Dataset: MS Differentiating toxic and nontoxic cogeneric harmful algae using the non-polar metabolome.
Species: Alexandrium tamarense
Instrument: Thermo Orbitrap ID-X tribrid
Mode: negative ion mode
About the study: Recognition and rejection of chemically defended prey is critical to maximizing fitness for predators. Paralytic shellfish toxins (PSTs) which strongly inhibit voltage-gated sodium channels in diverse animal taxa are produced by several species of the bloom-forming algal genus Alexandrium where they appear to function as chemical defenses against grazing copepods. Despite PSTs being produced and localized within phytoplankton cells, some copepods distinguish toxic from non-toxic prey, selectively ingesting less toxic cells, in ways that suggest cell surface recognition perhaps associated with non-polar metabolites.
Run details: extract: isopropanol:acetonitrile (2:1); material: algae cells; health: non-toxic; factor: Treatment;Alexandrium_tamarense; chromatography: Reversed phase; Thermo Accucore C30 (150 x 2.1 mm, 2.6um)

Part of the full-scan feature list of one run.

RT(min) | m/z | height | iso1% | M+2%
5.00 | 1011.570 | 9.1e4 | 74 | -
5.00 | 218.989 | 8.7e4 | - | -
5.00 | 1007.540 | 8.0e4 | 77 | -
5.01 | 591.471 | 7.6e4 | - | -
5.01 | 700.492 | 2.2e5 | 57 | 40
5.01 | 637.461 | 1.8e5 | 45 | -
5.01 | 814.470 | 1.1e5 | 80 | 44
5.01 | 650.536 | 9.5e4 | - | -
5.01 | 385.010 | 8.1e4 | - | -
5.02 | 999.534 | 4.6e5 | 67 | -
5.02 | 768.480 | 2.7e5 | 52 | 30
5.02 | 341.004 | 1.6e5 | - | -
5.02 | 957.524 | 1.5e5 | 64 | -
5.02 | 580.494 | 1.5e5 | - | -
5.02 | 465.018 | 9.5e4 | - | -
5.02 | 368.999 | 9.1e4 | - | -
5.02 | 338.988 | 7.8e4 | - | -
5.02 | 842.592 | 7.7e4 | - | -
5.02 | 247.000 | 7.5e4 | - | -
5.03 | 753.512 | 1.7e5 | 41 | -
5.03 | 250.995 | 8.9e4 | - | -
5.03 | 283.001 | 8.7e4 | - | -
5.03 | 799.558 | 7.9e4 | 51 | -
5.03 | 447.027 | 7.8e4 | - | -
5.03 | 1091.708 | 7.7e4 | 61 | -
5.04 | 469.030 | 1.2e5 | - | -
5.04 | 955.667 | 7.6e4 | 65 | -
5.05 | 487.020 | 1.2e5 | - | -
5.05 | 204.989 | 1.1e5 | - | -
5.05 | 814.561 | 1.1e5 | 57 | -
5.05 | 821.499 | 1.0e5 | - | -
5.05 | 1001.540 | 8.5e4 | - | -
5.06 | 323.013 | 1.6e5 | - | -
5.06 | 1069.663 | 1.0e5 | 65 | -
5.06 | 485.005 | 7.9e4 | - | -
5.06 | 727.496 | 7.9e4 | 61 | -
5.07 | 391.001 | 1.5e5 | - | -
5.07 | 537.018 | 9.2e4 | - | -
5.07 | 583.038 | 9.1e4 | - | -
5.07 | 435.007 | 8.6e4 | - | -
5.07 | 335.013 | 7.9e4 | - | -
5.07 | 716.524 | 7.6e4 | - | -
5.08 | 703.496 | 2.9e5 | 40 | -
5.08 | 771.484 | 1.6e5 | 50 | -
5.08 | 742.539 | 1.1e5 | 65 | -
5.08 | 1014.553 | 1.0e5 | - | -
5.08 | 209.004 | 8.3e4 | - | -
5.09 | 401.005 | 1.1e5 | - | -
5.10 | 677.584 | 3.7e5 | 49 | -
5.10 | 423.007 | 1.5e5 | - | -
5.10 | 242.987 | 1.2e5 | - | -
5.10 | 601.029 | 9.8e4 | - | -
5.10 | 633.035 | 9.5e4 | - | -
5.10 | 415.001 | 7.8e4 | - | -
5.11 | 1005.683 | 1.8e5 | 72 | -
5.11 | 855.545 | 1.5e5 | 41 | -
5.11 | 308.998 | 1.5e5 | - | -
5.11 | 801.565 | 1.3e5 | - | -
5.11 | 813.574 | 1.0e5 | 67 | -
5.11 | 972.715 | 8.9e4 | 66 | -
5.11 | 341.145 | 8.2e4 | - | -
5.11 | 587.013 | 8.1e4 | - | -
5.12 | 419.032 | 1.0e5 | - | -
5.12 | 473.005 | 9.6e4 | - | -
5.12 | 451.039 | 8.4e4 | - | -
5.13 | 1005.635 | 1.8e5 | 60 | 21
5.13 | 662.536 | 1.1e5 | 56 | -
5.13 | 771.587 | 1.0e5 | 56 | -
5.13 | 417.017 | 9.2e4 | - | -
5.13 | 730.524 | 8.0e4 | - | -
5.13 | 1173.292 | 3.7e5 | 90 | 76
5.13 | 259.002 | 1.7e5 | - | -
5.13 | 241.011 | 1.2e5 | - | -
5.13 | 351.008 | 1.1e5 | - | -
5.13 | 593.082 | 9.4e4 | - | -
5.13 | 244.986 | 9.0e4 | - | -
5.14 | 844.608 | 2.1e5 | 68 | -
5.14 | 291.008 | 1.6e5 | - | -
5.14 | 192.989 | 1.3e5 | - | -
5.14 | 194.989 | 1.1e5 | - | -
5.14 | 368.999 | 1.0e5 | - | -
5.14 | 320.998 | 7.9e4 | - | -
5.14 | 1566.966 | 7.7e4 | - | -
5.14 | 315.007 | 7.6e4 | - | -
5.15 | 405.017 | 1.6e5 | - | -
5.15 | 387.026 | 1.4e5 | - | -
5.15 | 226.995 | 1.2e5 | - | -
5.16 | 273.017 | 1.0e5 | - | -
5.17 | 276.992 | 1.3e5 | - | -
5.17 | 1148.685 | 1.2e5 | 65 | -
5.17 | 397.889 | 8.4e4 | - | -
5.17 | 497.025 | 8.2e4 | - | -
5.18 | 1080.698 | 3.4e5 | 72 | 27
5.18 | 1002.681 | 9.6e4 | 65 | -
5.18 | 467.014 | 8.3e4 | - | -
5.19 | 691.563 | 3.3e5 | 50 | -
5.19 | 805.668 | 1.8e5 | 67 | -
5.19 | 355.019 | 1.7e5 | - | -
5.19 | 597.017 | 8.4e4 | - | -
5.20 | 652.513 | 2.3e5 | 41 | -
5.20 | 653.480 | 8.5e4 | - | -
5.20 | 401.005 | 8.0e4 | - | -
5.21 | 853.554 | 2.2e5 | 54 | 21
5.21 | 831.572 | 1.3e5 | 60 | -
5.21 | 698.503 | 1.2e5 | 35 | -
5.21 | 921.541 | 9.1e4 | 42 | -
5.22 | 613.331 | 1.9e5 | 58 | -
5.22 | 753.555 | 1.5e5 | 65 | -
5.22 | 1436.166 | 1.2e5 | 107 | 61
5.22 | 749.534 | 9.8e4 | - | -
5.23 | 695.503 | 4.3e5 | 45 | -
5.23 | 638.536 | 1.1e5 | - | -
5.23 | 415.021 | 7.8e4 | - | -
5.24 | 511.485 | 1.5e5 | - | -
5.24 | 731.594 | 1.4e5 | - | -
5.24 | 642.531 | 1.1e5 | 56 | -
5.24 | 1623.253 | 7.8e4 | 95 | -
5.24 | 411.384 | 7.8e4 | - | -
5.25 | 1018.661 | 4.3e5 | 68 | 27
5.25 | 635.489 | 3.4e5 | 61 | -
5.25 | 571.497 | 2.2e5 | - | -
5.25 | 844.571 | 1.2e5 | - | -
5.25 | 1044.600 | 1.2e5 | 71 | -
5.25 | 1086.648 | 9.6e4 | 63 | -
5.25 | 662.536 | 8.6e4 | - | -
5.25 | 1011.571 | 8.0e4 | - | -
5.25 | 573.494 | 7.8e4 | - | -
5.26 | 1279.973 | 1.8e5 | 87 | -
5.26 | 1115.608 | 1.7e5 | 70 | -
5.26 | 981.524 | 1.6e5 | 82 | -
5.26 | 1252.977 | 1.6e5 | - | -
5.26 | 940.645 | 9.7e4 | 59 | -
5.26 | 625.460 | 9.3e4 | - | -
5.26 | 727.495 | 8.4e4 | - | -
5.26 | 1626.109 | 2.6e5 | 138 | 93
5.26 | 1490.057 | 2.5e5 | 110 | -
5.26 | 983.539 | 1.4e5 | - | -
5.26 | 1493.060 | 1.2e5 | - | -
5.26 | 1975.185 | 1.1e5 | 141 | -
5.26 | 736.534 | 8.1e4 | - | -
5.26 | 969.557 | 8.0e4 | 96 | -
5.27 | 1859.206 | 1.9e5 | 125 | 89
5.27 | 746.487 | 1.6e5 | - | -
5.28 | 1542.024 | 2.0e5 | 93 | -
5.28 | 782.525 | 1.2e5 | - | -
5.28 | 1090.507 | 1.1e5 | - | -
5.28 | 997.519 | 9.5e4 | - | -
5.28 | 1011.488 | 8.5e4 | - | -
5.28 | 945.203 | 8.3e4 | - | -
5.28 | 961.962 | 7.8e4 | - | -
5.28 | 946.193 | 7.6e4 | - | -
5.29 | 1836.063 | 2.5e5 | 165 | -
5.29 | 1684.081 | 1.6e5 | 89 | 53
5.29 | 793.474 | 1.5e5 | - | -
5.29 | 669.467 | 7.9e4 | - | -
5.29 | 413.005 | 7.8e4 | - | -
5.30 | 826.569 | 2.6e5 | 38 | -
5.30 | 173.435 | 2.0e5 | - | -
5.30 | 1930.050 | 1.1e5 | 118 | -
5.30 | 696.486 | 7.7e4 | - | -
5.31 | 971.522 | 3.9e5 | - | -
5.31 | 970.519 | 3.4e5 | - | -
5.31 | 1025.522 | 1.2e5 | - | -
5.31 | 764.581 | 1.2e5 | - | -
5.31 | 952.518 | 1.1e5 | - | -
5.31 | 1054.526 | 1.1e5 | - | -
5.31 | 998.522 | 8.5e4 | - | -
5.31 | 749.467 | 8.2e4 | - | -
5.32 | 1050.546 | 1.7e5 | 61 | -
5.32 | 1041.509 | 1.2e5 | 56 | -
5.32 | 200.859 | 1.1e5 | - | -
5.32 | 1085.529 | 1.0e5 | - | -
5.32 | 1700.096 | 9.7e4 | 82 | -
5.32 | 1036.531 | 8.4e4 | 60 | -
5.33 | 1065.512 | 2.3e5 | 78 | -
5.33 | 1008.535 | 1.7e5 | 88 | 41
5.33 | 1027.494 | 1.3e5 | 66 | -
5.33 | 1053.523 | 7.7e4 | - | -
5.34 | 1053.455 | 1.2e5 | 88 | -
5.35 | 212.911 | 1.2e5 | - | -
5.35 | 1086.532 | 1.1e5 | - | -
5.35 | 664.309 | 1.1e5 | - | -
5.35 | 1069.666 | 9.9e4 | - | -
5.36 | 451.002 | 9.0e4 | - | -
5.36 | 1793.098 | 8.3e4 | 105 | -
5.37 | 884.564 | 4.2e5 | 53 | 18
5.37 | 1089.505 | 1.6e5 | - | -
5.37 | 856.608 | 9.4e4 | - | -
5.37 | 383.014 | 7.5e4 | - | -
5.38 | 722.503 | 2.6e5 | 39 | -
5.38 | 1517.058 | 2.0e5 | 76 | 74
5.38 | 676.513 | 1.5e5 | 55 | -
5.38 | 607.542 | 1.1e5 | - | -
5.38 | 1592.039 | 1.0e5 | 98 | -
5.38 | 501.036 | 8.6e4 | - | -
5.38 | 598.497 | 1.9e5 | 52 | 37
5.38 | 800.626 | 1.4e5 | 63 | -
5.38 | 905.652 | 1.1e5 | 78 | -
5.38 | 986.558 | 9.6e4 | 69 | -
5.38 | 1854.061 | 8.0e4 | - | -
5.39 | 626.536 | 3.3e5 | 46 | -
5.39 | 685.505 | 2.9e5 | 58 | -
5.39 | 1354.005 | 2.9e5 | 80 | 30
5.39 | 1741.102 | 2.4e5 | 129 | 79
5.39 | 775.558 | 1.3e5 | - | -
5.39 | 844.492 | 1.0e5 | - | -
5.39 | 1533.052 | 9.6e4 | 107 | -
5.39 | 993.506 | 8.0e4 | - | -
5.40 | 675.476 | 4.3e5 | 60 | 42
5.40 | 929.493 | 2.5e5 | 68 | 28
5.40 | 796.503 | 1.9e5 | - | -
5.40 | 1852.051 | 1.3e5 | - | -
5.40 | 923.513 | 1.0e5 | - | -
5.40 | 570.510 | 1.0e5 | - | -
5.40 | 740.514 | 8.4e4 | - | -
5.41 | 1848.044 | 2.3e5 | 148 | -
5.41 | 1911.070 | 1.6e5 | 41 | -
5.41 | 746.502 | 1.1e5 | 61 | -
5.41 | 1916.033 | 1.0e5 | - | -
5.41 | 703.492 | 7.8e4 | - | -
5.42 | 915.551 | 2.6e5 | - | -
5.42 | 1066.540 | 8.4e4 | 100 | -
5.43 | 159.975 | 2.3e5 | - | -
5.43 | 843.489 | 2.0e5 | - | -
5.43 | 1869.053 | 2.0e5 | 86 | 60
5.43 | 1040.513 | 1.8e5 | - | -
5.43 | 1908.065 | 1.5e5 | 185 | -
5.43 | 923.519 | 1.5e5 | 81 | 64
5.43 | 1608.035 | 1.5e5 | 106 | -
5.43 | 775.512 | 1.2e5 | 70 | 78
5.43 | 168.836 | 1.2e5 | - | -
5.43 | 1566.967 | 1.2e5 | - | -
5.43 | 616.507 | 1.1e5 | - | -
5.43 | 924.508 | 1.1e5 | 87 | -
5.43 | 156.981 | 1.1e5 | - | -
5.43 | 1000.537 | 1.0e5 | - | -
5.43 | 1853.057 | 9.9e4 | - | -
5.43 | 264.991 | 9.5e4 | - | -
5.43 | 433.048 | 8.6e4 | - | -
5.43 | 1101.524 | 7.8e4 | 58 | -
5.43 | 865.484 | 7.5e4 | - | -
5.44 | 791.545 | 3.8e5 | - | -
5.44 | 173.435 | 2.5e5 | - | -
5.44 | 691.599 | 1.9e5 | 50 | -
5.44 | 702.495 | 1.4e5 | - | -
5.44 | 170.833 | 1.3e5 | - | -
5.44 | 719.483 | 1.2e5 | 54 | -
5.44 | 1013.514 | 1.2e5 | - | -
5.44 | 1917.036 | 1.2e5 | 82 | -
5.44 | 1729.107 | 1.0e5 | - | -
5.44 | 871.568 | 8.8e4 | - | -
5.44 | 1081.507 | 8.3e4 | - | -
5.45 | 992.508 | 4.1e5 | 32 | 12
5.45 | 1892.071 | 2.2e5 | 147 | -
5.45 | 818.564 | 8.5e4 | - | -
5.46 | 915.552 | 2.8e5 | 50 | -
5.46 | 999.534 | 1.6e5 | - | -
5.46 | 923.504 | 9.4e4 | - | -
5.47 | 1039.517 | 4.5e5 | - | -
5.47 | 985.545 | 2.5e5 | - | -
5.47 | 1059.493 | 2.4e5 | - | -
5.47 | 792.548 | 1.9e5 | - | -
5.47 | 467.284 | 1.6e5 | - | -
5.47 | 1289.906 | 1.1e5 | - | -
5.47 | 1127.481 | 8.4e4 | 82 | -
5.47 | 280.983 | 8.0e4 | - | -
5.48 | 825.498 | 2.8e5 | 56 | 20
5.48 | 701.492 | 2.1e5 | - | -
5.48 | 1061.623 | 8.2e4 | - | -
5.48 | 368.999 | 7.9e4 | - | -
5.49 | 711.520 | 1.1e5 | - | -
5.49 | 1380.021 | 1.1e5 | 121 | 53
5.49 | 1082.745 | 7.9e4 | - | -
5.49 | 1060.496 | 1.9e5 | 47 | -
5.49 | 469.030 | 1.4e5 | - | -
5.49 | 1876.038 | 1.0e5 | 150 | -
5.49 | 1274.877 | 9.9e4 | - | -
5.49 | 1762.095 | 9.6e4 | 139 | 84
5.49 | 351.008 | 8.5e4 | - | -
5.49 | 1290.907 | 8.3e4 | - | -
5.50 | 754.531 | 2.6e5 | - | -
5.50 | 837.568 | 2.5e5 | 66 | -
5.50 | 981.523 | 2.4e5 | 76 | -
5.50 | 827.539 | 2.3e5 | 48 | -
5.50 | 293.176 | 2.2e5 | - | -
5.50 | 761.605 | 1.3e5 | 52 | -
5.50 | 440.998 | 9.7e4 | - | -
5.50 | 831.543 | 7.9e4 | - | -
5.50 | 170.987 | 7.7e4 | - | -
5.50 | 561.036 | 7.6e4 | - | -
5.51 | 823.515 | 3.3e5 | 54 | -
5.51 | 881.575 | 2.8e5 | 62 | 17
5.51 | 1019.501 | 1.6e5 | 74 | -
5.51 | 1027.566 | 1.4e5 | 61 | -
5.51 | 822.519 | 8.1e4 | - | -
5.51 | 785.603 | 7.5e4 | - | -
5.52 | 747.535 | 7.7e4 | - | -
5.53 | 248.961 | 1.9e5 | - | -
5.53 | 844.595 | 9.9e4 | - | -
5.53 | 447.027 | 7.7e4 | - | -
5.54 | 345.104 | 1.4e5 | - | -
5.54 | 537.018 | 9.4e4 | - | -
5.54 | 1765.952 | 8.6e4 | - | -
5.55 | 437.023 | 1.4e5 | - | -
5.55 | 505.011 | 1.3e5 | - | -
5.55 | 212.911 | 1.2e5 | - | -
5.55 | 415.021 | 9.0e4 | - | -
5.55 | 326.988 | 8.7e4 | - | -
5.55 | 417.017 | 8.2e4 | - | -
5.55 | 397.010 | 7.9e4 | - | -
5.55 | 593.082 | 7.6e4 | - | -
5.56 | 969.548 | 1.6e5 | - | -
5.56 | 467.014 | 8.6e4 | - | -
5.57 | 1009.555 | 4.5e5 | 72 | 27
5.57 | 884.564 | 1.2e5 | 73 | -
5.57 | 991.581 | 1.0e5 | 69 | -
5.58 | 291.008 | 1.4e5 | - | -
5.58 | 1035.532 | 1.1e5 | 100 | -
5.58 | 986.541 | 9.0e4 | 79 | -
5.58 | 209.004 | 7.8e4 | - | -
5.58 | 305.023 | 7.5e4 | - | -
5.59 | 969.551 | 2.4e5 | 22 | -
5.59 | 259.002 | 1.9e5 | - | -
5.59 | 696.471 | 1.4e5 | - | -
5.59 | 337.029 | 1.2e5 | - | -
5.59 | 759.488 | 9.9e4 | - | -
5.59 | 529.031 | 8.8e4 | - | -
5.60 | 953.529 | 4.1e5 | - | -
5.60 | 628.484 | 3.0e5 | - | -
5.60 | 691.500 | 2.8e5 | 46 | -
5.60 | 745.610 | 1.6e5 | 51 | -
5.60 | 323.013 | 1.4e5 | - | -
5.60 | 789.565 | 1.3e5 | 69 | -
5.60 | 955.535 | 9.7e4 | 38 | -
5.60 | 497.025 | 8.7e4 | - | -
5.60 | 397.889 | 8.5e4 | - | -
5.60 | 353.004 | 8.2e4 | - | -
5.61 | 645.495 | 1.1e5 | - | -
5.61 | 1153.942 | 1.0e5 | 83 | -
5.61 | 1018.512 | 8.2e4 | 66 | -
5.61 | 271.002 | 7.7e4 | - | -
5.62 | 787.594 | 1.3e5 | 43 | -
5.62 | 1156.652 | 1.2e5 | 56 | -
5.62 | 551.033 | 8.4e4 | - | -
5.62 | 351.008 | 7.5e4 | - | -
5.62 | 1088.664 | 3.2e5 | 56 | -
5.64 | 1928.368 | 1.2e5 | 126 | 70
5.64 | 944.658 | 9.6e4 | 75 | -
5.64 | 1023.686 | 9.5e4 | - | -
5.65 | 942.661 | 3.2e5 | - | -
5.65 | 1101.619 | 9.2e4 | - | -
5.66 | 892.651 | 8.0e4 | 69 | -
5.68 | 682.563 | 4.1e5 | 37 | -
5.68 | 654.500 | 2.2e5 | 28 | -
5.68 | 943.664 | 1.8e5 | - | -
5.68 | 847.538 | 1.6e5 | - | -
5.68 | 848.542 | 1.5e5 | - | -
5.68 | 971.566 | 1.1e5 | - | -
5.68 | 703.494 | 8.1e4 | - | -
5.70 | 830.592 | 2.8e5 | 56 | -
5.70 | 969.560 | 1.9e5 | - | -
5.70 | 619.503 | 1.0e5 | - | -
5.70 | 877.585 | 1.0e5 | 67 | -
5.70 | 1032.018 | 8.2e4 | - | -
5.71 | 591.404 | 3.0e5 | 39 | -
5.71 | 1247.311 | 2.6e5 | 122 | 100
5.71 | 1374.010 | 2.0e5 | 90 | 57
5.71 | 542.492 | 1.9e5 | - | -
5.71 | 595.542 | 1.2e5 | 32 | -
5.71 | 419.032 | 1.0e5 | - | -
5.71 | 521.400 | 1.0e5 | - | -
5.71 | 751.584 | 1.0e5 | 46 | -
5.71 | 351.008 | 8.3e4 | - | -
5.71 | 565.047 | 8.2e4 | - | -
5.71 | 385.010 | 7.6e4 | - | -
5.71 | 591.027 | 7.5e4 | - | -
5.72 | 1464.042 | 3.8e5 | 123 | 62
5.72 | 970.563 | 2.1e5 | - | -
5.72 | 723.484 | 2.0e5 | 40 | -
5.72 | 547.399 | 1.6e5 | 55 | -
5.72 | 1018.530 | 1.5e5 | 82 | -
5.72 | 665.493 | 9.6e4 | - | -
5.73 | 565.405 | 3.8e5 | 38 | -
5.73 | 767.571 | 3.4e5 | 52 | 45
5.73 | 794.590 | 1.6e5 | - | -
5.73 | 590.408 | 1.5e5 | 28 | 76
5.74 | 564.408 | 1.8e5 | 40 | 80
5.74 | 1891.232 | 8.5e4 | 134 | 97
5.74 | 851.514 | 8.3e4 | - | -
5.74 | 896.509 | 2.9e5 | 31 | -
5.74 | 1743.020 | 1.7e5 | 84 | 44
5.74 | 696.540 | 1.4e5 | 44 | -
5.75 | 1000.529 | 2.8e5 | 66 | 27
5.75 | 1080.557 | 1.8e5 | 75 | -
5.75 | 691.500 | 1.1e5 | - | -
5.75 | 1716.145 | 9.9e4 | 112 | 78
5.75 | 883.479 | 9.8e4 | 72 | -
5.75 | 1066.542 | 8.3e4 | 46 | -
5.76 | 1007.485 | 2.2e5 | 73 | 43
5.76 | 1038.546 | 1.2e5 | 76 | -
